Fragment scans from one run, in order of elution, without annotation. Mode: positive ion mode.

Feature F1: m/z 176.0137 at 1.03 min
strong (>30%): 101.949 106.959 111.006 122.949 134.944 138.952 144.990 156.959 158.967
medium (5-30%): 94.899 120.951 128.957 140.955 157.959

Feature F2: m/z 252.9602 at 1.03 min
strong (>30%): 134.939 140.916 150.935 165.079 176.964 179.027 195.918 198.927 199.059 216.935 217.933 234.951 235.948 236.936

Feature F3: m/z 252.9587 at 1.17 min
strong (>30%): 91.056 101.019 170.914 198.932 216.944 234.952
medium (5-30%): 113.982 144.824 182.926 183.915 200.937 211.908 216.897 237.106

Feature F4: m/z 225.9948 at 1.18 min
strong (>30%): 98.961 116.970 127.895 127.974 138.962 139.963 144.004 144.963 147.087 154.974 156.974 166.972 174.983 206.945

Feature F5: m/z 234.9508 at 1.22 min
strong (>30%): 117.930 122.020 122.971 133.977 136.912 152.952 154.936 158.926 160.915 168.927 168.972 180.919 198.927 218.930

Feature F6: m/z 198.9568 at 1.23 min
strong (>30%): 105.065 117.980 138.952 152.949 157.840 159.972 174.970 194.920 196.951
medium (5-30%): 119.091 122.947 134.905 156.954 156.973

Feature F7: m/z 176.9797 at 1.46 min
strong (>30%): 138.959 140.956 156.958 158.971 174.965
medium (5-30%): 94.900 112.150 116.976 120.955 122.947 134.942 139.949 142.988 150.957

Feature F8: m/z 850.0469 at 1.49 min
strong (>30%): 129.054 327.229 347.312 541.731 642.833 655.678 671.742 720.651 759.660 807.996 808.049
medium (5-30%): 247.205 766.070 813.314

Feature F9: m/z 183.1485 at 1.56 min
strong (>30%): 97.960 98.958 99.960 115.971 123.084 124.972 125.066 126.967 133.977 135.940 142.981 152.964 156.976 171.962

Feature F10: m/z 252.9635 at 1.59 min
strong (>30%): 198.925 200.920 216.939 234.948
medium (5-30%): 165.010 168.927 178.905 178.937 200.939 207.106 214.888 217.935 218.877 235.935

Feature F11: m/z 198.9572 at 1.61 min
strong (>30%): 100.959 110.010 116.932 123.957 124.999 134.946 138.948 156.964 157.960 157.999 159.972 174.968 175.967 176.978

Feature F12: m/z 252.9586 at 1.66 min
strong (>30%): 70.063 135.074 135.882 136.949 173.156 174.931 186.915 191.936 198.927 199.917 214.949 216.943 234.948 235.942

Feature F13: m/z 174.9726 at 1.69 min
strong (>30%): 106.959 122.944 122.967 138.949 138.969 156.960 158.972 174.973
medium (5-30%): 97.064 117.048 136.926 139.954 140.953 150.943

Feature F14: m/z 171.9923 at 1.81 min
strong (>30%): 116.928 134.939 136.970 138.949 151.018 152.952 154.907 156.959 158.049
medium (5-30%): 117.159 118.965

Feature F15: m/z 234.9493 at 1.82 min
strong (>30%): 84.935 102.946 122.973 134.939 164.982 182.901 190.889 208.911 234.950
medium (5-30%): 107.926 136.968 151.966 211.942 216.941

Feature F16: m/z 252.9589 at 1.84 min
strong (>30%): 107.084 168.971 176.887 180.931 184.966 190.922 196.921 198.925 199.927 200.940 216.931 234.947 240.939 243.936

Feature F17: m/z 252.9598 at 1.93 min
strong (>30%): 107.966 109.104 130.972 156.970 183.907 191.950 196.903 198.929 200.935 201.914 210.852 216.939 234.945 235.952

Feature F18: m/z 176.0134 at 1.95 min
strong (>30%): 138.951 156.963
medium (5-30%): 88.982 114.951 116.972 127.944 128.961 139.951 140.963 154.982 155.985 157.964 158.968 160.920

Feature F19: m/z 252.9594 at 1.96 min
strong (>30%): 198.931 216.940 234.949 236.942
medium (5-30%): 134.942 138.962 156.970 165.896 187.934 191.914 199.934 210.932 212.961 218.948

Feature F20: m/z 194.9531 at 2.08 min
strong (>30%): 120.951 138.915 138.950 143.036 158.966 168.919 168.971 174.972
medium (5-30%): 101.963 116.930 118.961 122.942 140.956 156.964

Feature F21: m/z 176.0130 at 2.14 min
strong (>30%): 97.956 138.952 140.960 156.960 158.964
medium (5-30%): 94.895 96.938 106.990 115.054 120.923 120.947 148.095 151.012 170.924

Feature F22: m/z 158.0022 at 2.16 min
strong (>30%): 112.110 115.967 116.929 116.970 120.938 124.969 133.975 134.939 142.981
medium (5-30%): 116.158 117.024

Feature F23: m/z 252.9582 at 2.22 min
strong (>30%): 107.982 122.909 137.101 143.935 175.970 181.977 194.012 200.945 223.132 232.959 234.944 236.945 237.928 250.930

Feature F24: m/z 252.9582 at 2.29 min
strong (>30%): 140.977 158.944 165.901 186.934 198.925 200.962 216.933 217.954 234.949 252.955
medium (5-30%): 172.051 183.918 199.926 236.947

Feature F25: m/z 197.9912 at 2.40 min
strong (>30%): 106.996 116.927 120.949 132.986 138.952 140.962 150.955 156.960 158.954 158.972 166.951 174.966 175.982
medium (5-30%): 138.887

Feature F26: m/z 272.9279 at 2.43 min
strong (>30%): 116.929 133.982 135.996 136.921 183.117 198.931 206.945 216.932 218.956 234.953 236.943 262.870 272.932
medium (5-30%): 200.942

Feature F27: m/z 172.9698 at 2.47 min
strong (>30%): 88.950 116.938 120.942 134.944 138.951 152.971 156.960 156.985
medium (5-30%): 46.008 93.007

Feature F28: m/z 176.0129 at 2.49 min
strong (>30%): 107.984 112.004 116.837 120.925 122.954 136.970 138.955 156.958 158.961 168.968
medium (5-30%): 120.955 128.961 139.958 140.961

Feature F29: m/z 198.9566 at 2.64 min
strong (>30%): 102.952 116.928 120.952 122.948 133.993 138.950 138.964 140.957 156.959 165.066 167.100 174.971 176.983 177.972

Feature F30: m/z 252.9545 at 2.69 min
strong (>30%): 125.969 145.014 149.056 158.931 189.131 198.923 200.934 216.934 218.924 234.950 235.944 236.947 239.931
medium (5-30%): 181.928

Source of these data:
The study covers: Acropora, Porites
Mass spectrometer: maXis
Study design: Coral holobionts on remote reef islands were sampled along transects across the interface with competing algae or other corals. Samples A to E run from coral, through the interaction zone, into the competitor. The study tests how self versus non-self interactions change the coral metabolome.
Sample: material: coral or algae tissue disc; transect sample: B; setting: Millennium island; extract: 70% methanol; method: maXis qTOF positive mode
Data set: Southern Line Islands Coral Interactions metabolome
